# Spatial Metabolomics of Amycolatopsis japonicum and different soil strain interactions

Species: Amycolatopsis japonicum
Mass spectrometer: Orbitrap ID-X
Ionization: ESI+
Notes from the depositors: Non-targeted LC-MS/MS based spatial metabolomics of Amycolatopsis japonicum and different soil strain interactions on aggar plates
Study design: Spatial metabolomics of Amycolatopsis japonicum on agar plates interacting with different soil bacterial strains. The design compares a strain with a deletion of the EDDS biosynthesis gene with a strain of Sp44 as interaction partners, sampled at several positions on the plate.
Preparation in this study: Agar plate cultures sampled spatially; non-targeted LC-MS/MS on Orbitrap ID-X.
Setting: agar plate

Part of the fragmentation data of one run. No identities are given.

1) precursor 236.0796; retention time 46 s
236.0801 34
192.0900 8
177.0664 12
176.0575 3
162.0428 100
149.0111 69
133.0161 3

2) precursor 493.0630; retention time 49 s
346.0096 63
274.0253 100
256.0145 21
230.0363 12
212.0246 47
184.0296 17
168.0345 11
166.0189 9
160.1242 6
143.0818 24

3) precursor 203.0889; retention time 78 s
203.0888 49
86.0960 100
69.0695 16

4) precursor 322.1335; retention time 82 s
278.1457 19
255.8994 4
219.0726 100
186.0920 14
185.0831 8
173.0833 6
149.9558 3
134.0971 6
76.0192 3
63.9025 4

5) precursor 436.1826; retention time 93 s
433.5080 2
332.1609 11
320.2522 2
314.1504 11
308.7122 2
283.1086 12
252.0342 2
149.0231 7
134.0963 100

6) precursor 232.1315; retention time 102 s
190.1278 2
127.0953 52
126.0920 26
85.0844 90
84.0810 100

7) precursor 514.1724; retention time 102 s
427.1647 9
303.0634 5
285.0534 6
259.0736 17
242.0705 5
241.0632 29
240.0554 100
215.0481 4
199.0286 4
186.0085 13

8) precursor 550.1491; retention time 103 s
320.0231 34
305.1502 6
291.8073 5
276.0331 20
240.0559 33
233.0143 100

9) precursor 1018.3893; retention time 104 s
788.2758 3
559.1437 42
558.1358 70
547.5284 3
514.1441 12
325.0453 7
275.0978 100
253.1156 9
245.7671 2
188.8902 2

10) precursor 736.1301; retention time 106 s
524.0685 12
493.2561 4
428.0469 53
348.0788 12
287.9785 3
232.0880 17
206.8263 3
149.1634 3
136.0646 100
97.0298 8

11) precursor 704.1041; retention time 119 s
524.0684 6
428.0446 37
348.0760 11
298.1016 4
232.0866 14
136.0638 100
97.0296 14

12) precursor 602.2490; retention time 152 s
336.1321 5
331.0453 6
255.2893 6
229.0080 7
213.1238 100
116.0707 26

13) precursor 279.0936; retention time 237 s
279.0957 9
219.0586 11
166.0873 6
149.0240 2
120.0813 40
86.0967 100

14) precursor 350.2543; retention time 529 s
171.1201 100
143.0886 60
135.0833 21
133.1042 87
115.0937 90
109.0317 12
107.0520 13
105.0728 47
91.0208 15
87.0624 28

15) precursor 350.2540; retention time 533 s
171.1210 77
143.0895 46
135.0843 21
133.1050 100
115.0944 19
109.0321 17
107.0525 9
105.0734 44
91.0214 8
87.0632 7

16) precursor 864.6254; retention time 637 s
864.6312 18
679.4160 29
353.2190 5
309.1910 4
265.1649 4
221.1403 9
177.1134 26
175.0978 5
133.0866 100
131.0710 7

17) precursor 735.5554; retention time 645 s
550.3512 14
549.3479 11
177.1148 8
135.0929 9
134.0913 20
133.0878 53
91.0654 7
90.0642 22
89.0608 100
87.0451 11

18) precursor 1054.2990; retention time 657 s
429.0894 33
359.0284 44
355.0700 100
299.0623 84
285.0102 26
281.0519 36
239.0948 49
225.0430 29
221.0845 51
149.0446 34

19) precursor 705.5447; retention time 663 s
506.3232 15
505.3195 14
177.1150 9
135.0926 10
134.0911 20
133.0877 48
91.0651 11
90.0642 24
89.0607 100
87.0449 11

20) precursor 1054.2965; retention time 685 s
429.0876 29
359.0274 39
355.0690 100
299.0619 64
285.0099 21
281.0516 34
239.0950 37
225.0432 29
221.0846 48
149.0450 32

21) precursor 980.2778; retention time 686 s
429.0899 52
359.0289 58
355.0704 68
341.0183 27
299.0626 100
281.0521 43
239.0952 43
225.0434 29
221.0847 61
149.0448 49

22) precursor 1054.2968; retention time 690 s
359.0291 48
357.0685 43
356.0708 46
355.0703 100
299.0627 95
281.0518 51
239.0953 50
225.0434 40
221.0848 75
149.0448 67

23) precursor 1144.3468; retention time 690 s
430.0884 18
429.0881 33
371.1008 29
359.0273 49
356.0703 52
355.0691 100
341.0174 22
299.0619 36
285.0096 46
281.0508 19

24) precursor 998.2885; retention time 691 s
429.0882 30
371.1004 26
360.0283 24
359.0275 48
356.0699 57
355.0692 100
299.0617 44
285.0095 46
281.0512 21
149.0443 24

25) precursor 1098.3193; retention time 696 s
561.5236 56
560.5206 100
559.5173 54

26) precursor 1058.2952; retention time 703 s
359.0274 48
357.0685 100
356.0703 71
355.0703 88
301.0602 60
300.0625 46
299.0627 72
239.0950 61
221.0846 72
149.0449 64

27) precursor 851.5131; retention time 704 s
806.5124 40
762.5207 100
716.5131 45
655.2300 21
396.2525 19
130.8864 14
117.0475 12
95.0854 14

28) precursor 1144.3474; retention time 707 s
429.0880 27
371.1006 27
360.0287 21
359.0280 52
356.0700 48
355.0692 100
341.0178 17
299.0620 43
285.0097 54
281.0509 19

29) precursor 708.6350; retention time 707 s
708.6320 13
663.4542 18
607.3935 21
551.3306 33
495.2676 54
439.2055 22
327.2031 62
177.1132 9
133.0867 64
89.0602 100

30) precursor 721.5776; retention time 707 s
397.2812 100
397.2176 3
397.1887 2
347.2974 5

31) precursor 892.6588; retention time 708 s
892.6680 25
741.3484 7
679.4188 27
440.4094 6
221.1411 6
177.1136 24
175.0980 11
133.0867 100
131.0708 9
117.0917 5

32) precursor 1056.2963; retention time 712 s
359.0278 42
357.0676 40
356.0698 47
355.0692 100
299.0620 86
281.0511 44
239.0947 51
225.0429 39
221.0845 68
149.0446 58

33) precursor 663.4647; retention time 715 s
663.4705 100
607.3967 7
551.4160 1
551.3336 11
495.3487 1
495.2701 26
439.2068 12
383.1439 5
327.0819 1
89.0598 1

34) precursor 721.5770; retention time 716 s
397.2842 100
397.2218 5
347.2996 6
89.0609 3

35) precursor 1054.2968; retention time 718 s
359.0279 42
356.0703 50
355.0694 100
300.0624 30
299.0618 77
281.0513 41
239.0949 44
225.0428 35
221.0845 58
149.0447 47

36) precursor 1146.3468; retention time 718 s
429.0882 30
371.1006 29
360.0284 22
359.0278 53
357.0676 37
356.0698 43
355.0693 100
299.0619 46
285.0096 48
149.0442 24

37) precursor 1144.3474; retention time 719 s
429.0874 29
371.1001 26
359.0273 49
355.0688 100
341.0175 17
299.0617 42
285.0097 39
281.0516 19
268.9780 13
149.0448 16

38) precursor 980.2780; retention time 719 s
430.0894 43
429.0898 41
359.0291 64
356.0708 39
355.0702 65
299.0623 100
281.0522 52
239.0954 44
221.0846 65
149.0447 59

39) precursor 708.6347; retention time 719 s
708.6412 12
663.4642 31
607.4004 42
551.3379 56
495.2738 100
439.2107 34
327.2066 68
177.1149 13
133.0878 62
89.0608 84

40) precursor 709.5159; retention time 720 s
664.4683 58
608.4048 59
552.3410 75
496.2775 100
495.2731 53
440.2126 29
439.2105 22
327.2058 34
133.0877 53
89.0607 86

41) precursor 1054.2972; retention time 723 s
359.0287 47
357.0682 45
356.0707 41
355.0702 100
299.0625 91
281.0518 47
239.0950 50
225.0431 36
221.0847 63
149.0447 59

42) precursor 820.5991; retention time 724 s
820.6080 18
635.3893 30
309.1905 7
252.1408 4
221.1396 7
177.1132 28
175.0971 4
133.0865 87
131.0710 5
89.0599 100

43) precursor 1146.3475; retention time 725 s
429.0879 27
371.1001 28
359.0275 55
357.0670 37
356.0694 41
355.0690 100
299.0616 42
285.0095 46
281.0511 21
149.0442 22

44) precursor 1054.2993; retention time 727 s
359.0276 40
356.0695 52
355.0689 100
300.0623 30
299.0616 74
281.0514 38
239.0948 41
225.0428 33
221.0844 54
149.0447 44

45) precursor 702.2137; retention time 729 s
503.3147 27
371.1072 5
359.0340 6
355.0756 14
285.0148 5
223.0671 5
177.1149 14
133.0877 66
89.0607 100
87.0450 11

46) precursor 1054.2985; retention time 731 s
359.0280 47
356.0697 51
355.0694 100
300.0627 30
299.0619 86
281.0513 40
239.0948 48
225.0429 40
221.0845 59
149.0445 54

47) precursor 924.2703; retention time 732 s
430.0890 28
429.0884 31
371.1005 28
360.0282 30
359.0278 48
356.0698 64
355.0690 100
341.0172 21
299.0615 38
285.0096 43

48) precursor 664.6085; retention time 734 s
664.6072 9
552.3366 8
496.2733 18
495.2702 7
440.2103 9
283.1776 94
239.1509 7
177.1133 13
133.0867 62
89.0600 100

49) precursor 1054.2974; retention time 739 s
359.0287 43
356.0707 54
355.0701 100
300.0632 28
299.0624 85
281.0518 43
239.0952 47
225.0431 34
221.0845 58
149.0447 50

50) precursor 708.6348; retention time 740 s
663.4639 32
607.4006 45
551.3376 55
495.2737 100
439.2104 33
383.1461 9
327.2065 21
133.0877 42
117.0925 13
89.0607 78

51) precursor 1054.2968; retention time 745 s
359.0275 50
356.0700 55
355.0690 100
300.0620 33
299.0618 86
281.0511 43
239.0947 47
225.0428 40
221.0843 59
149.0446 54

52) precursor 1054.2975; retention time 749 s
357.0681 63
356.0706 85
355.0703 100
300.0629 53
299.0627 92
281.0516 48
239.0952 53
225.0432 44
221.0847 72
149.0447 72

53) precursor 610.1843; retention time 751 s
355.0696 100
310.3109 9
299.0621 24
285.0099 29
281.0515 12
268.9784 9
239.0951 19
221.0846 25
149.0448 14
91.0573 13

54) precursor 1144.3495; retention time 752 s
429.0882 31
371.1004 29
359.0276 51
355.0691 100
341.0170 20
299.0616 39
285.0096 44
281.0511 19
268.9778 14
149.0445 13

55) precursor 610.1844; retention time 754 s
357.0677 100
356.0701 41
355.0694 61
299.0618 20
287.0074 21
285.0099 24
239.0949 21
221.0846 27
149.0448 20
91.0572 23

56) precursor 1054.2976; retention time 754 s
429.0878 28
359.0276 40
355.0690 100
299.0618 72
285.0099 23
281.0512 35
239.0947 38
225.0430 27
221.0844 45
149.0446 39

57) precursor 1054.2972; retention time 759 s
359.0275 49
356.0697 52
355.0691 100
299.0619 83
285.0099 33
281.0512 38
239.0945 42
225.0429 34
221.0844 57
149.0446 49

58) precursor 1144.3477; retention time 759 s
429.0885 24
371.1007 23
360.0282 25
359.0278 52
356.0701 46
355.0692 100
341.0181 19
299.0617 39
285.0098 50
281.0511 20

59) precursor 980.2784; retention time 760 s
429.0890 46
359.0282 58
355.0700 63
300.0628 40
299.0620 100
281.0515 51
239.0953 41
225.0433 34
221.0848 64
149.0447 59

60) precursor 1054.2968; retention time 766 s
359.0281 35
357.0675 46
356.0703 44
355.0694 100
299.0619 86
281.0513 43
239.0948 50
225.0431 38
221.0844 64
149.0445 55

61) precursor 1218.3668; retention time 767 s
429.0888 26
371.1019 22
359.0287 51
355.0700 100
341.0189 20
299.0619 42
285.0101 45
281.0521 17
268.9781 13
149.0449 14

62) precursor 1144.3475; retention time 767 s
429.0879 28
371.0999 25
359.0276 44
357.0669 25
356.0696 26
355.0689 100
341.0166 19
299.0615 39
285.0096 45
149.0442 19

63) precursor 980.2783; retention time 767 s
429.0882 57
415.0365 28
359.0278 66
355.0691 70
299.0616 100
281.0509 52
239.0944 42
225.0427 39
221.0841 54
149.0443 50

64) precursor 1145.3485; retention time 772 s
429.0881 21
371.1009 24
360.0276 22
359.0277 48
356.0701 43
355.0692 100
341.0172 20
299.0618 44
285.0097 45
281.0512 19

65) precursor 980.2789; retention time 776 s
429.0881 64
359.0277 63
355.0692 73
341.0181 28
299.0619 100
281.0510 56
239.0944 46
225.0428 32
221.0842 50
149.0444 44

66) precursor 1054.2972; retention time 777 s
429.0884 32
359.0281 45
355.0695 100
299.0620 74
285.0099 23
281.0512 36
239.0949 38
225.0431 30
221.0844 50
149.0447 38

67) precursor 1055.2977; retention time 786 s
359.0274 40
357.0672 39
356.0698 38
355.0689 100
299.0618 74
281.0511 38
239.0947 46
225.0430 39
221.0844 63
149.0447 56

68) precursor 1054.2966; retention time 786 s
429.0876 28
359.0272 41
355.0688 100
299.0616 75
285.0096 26
281.0510 33
239.0945 36
225.0428 28
221.0843 48
149.0446 37

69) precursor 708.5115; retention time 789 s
708.5159 4
663.4695 42
607.4058 52
551.3417 64
551.2369 3
495.2777 100
495.1898 5
495.1523 3
439.2140 33
383.1499 8

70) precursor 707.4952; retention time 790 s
707.5032 100
664.4678 36
608.4053 40
607.4011 10
552.3419 44
551.3382 16
496.2780 65
495.2740 39
440.2142 23
439.2112 19

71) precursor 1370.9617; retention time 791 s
708.5106 18
663.4529 100
607.3910 63
551.3281 60
495.2655 79
439.2027 22
383.1395 5
327.0774 3

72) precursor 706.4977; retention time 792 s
663.4647 36
607.4014 49
551.3381 60
495.2740 100
495.1882 3
495.1492 2
439.2111 34
383.1472 9
89.0608 2

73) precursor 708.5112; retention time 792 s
708.5117 3
663.4650 42
607.4014 50
551.3381 60
495.2740 100
495.1886 3
495.1481 2
439.2110 35
383.1473 8

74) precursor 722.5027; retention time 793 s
495.2739 16
439.2097 7
398.2851 51
397.2816 55
327.2069 69
283.1791 7
239.1520 7
177.1147 12
133.0878 72
89.0607 100

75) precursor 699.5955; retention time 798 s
699.5955 7
429.3103 15
357.2870 4
111.1181 5
105.0017 100
97.1024 11
89.0066 5
85.1021 9
83.0865 6

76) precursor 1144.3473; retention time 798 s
429.0888 28
371.1004 30
360.0280 23
359.0275 53
356.0697 48
355.0692 100
299.0616 43
285.0095 50
281.0512 23
149.0443 19

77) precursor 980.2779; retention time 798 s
430.0897 41
429.0899 48
359.0291 71
356.0706 40
355.0704 65
300.0634 41
299.0621 100
281.0524 54
221.0848 57
149.0448 63

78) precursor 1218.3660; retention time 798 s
429.0890 33
371.1006 24
359.0280 53
355.0696 100
341.0175 17
299.0620 41
285.0099 40
281.0515 20
268.9778 12
149.0443 16

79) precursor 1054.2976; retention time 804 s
429.0878 31
359.0276 43
355.0690 100
299.0618 70
285.0097 26
281.0510 37
239.0947 37
225.0428 27
221.0844 50
149.0446 37

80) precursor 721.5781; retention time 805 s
398.2872 100
398.2215 7
397.2840 93
397.2216 5
347.2976 5
327.2090 34
177.1147 5
133.0887 30
89.0614 40
89.0545 6

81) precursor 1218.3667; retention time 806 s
429.0882 29
371.1006 26
359.0280 52
355.0694 100
341.0179 21
299.0622 41
285.0102 43
281.0516 20
268.9783 12
149.0451 13

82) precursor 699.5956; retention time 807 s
699.5969 6
429.3116 13
357.2885 3
111.1183 5
105.0019 100
97.1025 9
89.0067 5
85.1023 11
83.0866 7

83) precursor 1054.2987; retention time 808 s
359.0290 50
357.0688 64
356.0707 80
355.0704 100
300.0633 57
299.0624 98
281.0520 56
239.0954 57
221.0849 76
149.0448 73

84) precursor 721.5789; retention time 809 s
398.2874 100
398.2244 5
397.2843 94
397.2213 5
348.3012 5
347.2977 5
327.2091 25
177.1153 5
133.0887 25
89.0614 40

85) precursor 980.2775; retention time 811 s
429.0887 53
359.0276 74
355.0692 74
341.0177 27
299.0618 100
281.0511 52
239.0945 42
225.0427 36
221.0841 56
149.0443 53

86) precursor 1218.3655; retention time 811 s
429.0883 34
371.1004 25
359.0279 48
355.0693 100
341.0172 18
299.0619 38
285.0099 43
281.0515 20
268.9783 14
149.0448 14

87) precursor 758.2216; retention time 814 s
503.1073 22
429.0886 30
415.0362 29
359.0281 57
355.0693 28
299.0619 100
281.0513 51
239.0947 22
221.0844 30
149.0445 39

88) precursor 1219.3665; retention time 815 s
429.0878 28
371.1007 23
359.0279 57
357.0677 33
356.0700 41
355.0691 100
299.0617 50
285.0098 59
281.0513 22
149.0442 22

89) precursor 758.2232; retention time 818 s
430.0895 29
416.0366 29
360.0281 36
359.0279 36
300.0621 59
299.0617 100
282.0518 29
281.0510 47
221.0841 31
149.0443 55

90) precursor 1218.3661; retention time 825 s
429.0879 30
371.1003 24
359.0276 55
355.0690 100
341.0170 19
299.0619 42
285.0097 46
281.0515 19
268.9782 12
149.0447 17

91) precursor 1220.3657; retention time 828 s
429.0872 27
371.1006 22
360.0273 32
359.0273 44
357.0669 38
356.0696 52
355.0689 100
300.0617 22
299.0616 44
285.0096 48

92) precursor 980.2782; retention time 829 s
429.0889 38
361.0272 34
359.0294 56
355.0704 58
299.0625 100
281.0518 47
239.0951 46
225.0435 39
221.0846 68
149.0449 63

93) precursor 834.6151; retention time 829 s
636.3924 24
635.3912 11
226.9533 9
177.1134 20
173.0792 7
134.0901 12
133.0866 86
131.0704 5
90.0634 10
89.0600 100

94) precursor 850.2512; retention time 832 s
429.0884 22
371.1004 27
359.0279 39
355.0692 100
341.0177 13
299.0617 38
285.0098 34
281.0513 17
223.0636 18
149.0446 12

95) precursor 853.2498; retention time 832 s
360.0294 31
359.0292 42
358.0684 49
357.0687 86
356.0713 93
355.0705 100
300.0640 30
299.0629 39
285.0107 52
223.0645 29

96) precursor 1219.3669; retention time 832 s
361.0270 44
360.0307 30
359.0286 53
357.0682 89
356.0710 71
355.0702 100
301.0608 33
299.0629 47
285.0103 62
281.0521 30

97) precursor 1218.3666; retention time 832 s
429.0876 29
371.1000 25
359.0273 49
355.0688 100
341.0172 18
299.0617 39
285.0096 43
281.0510 18
268.9782 14
149.0447 15
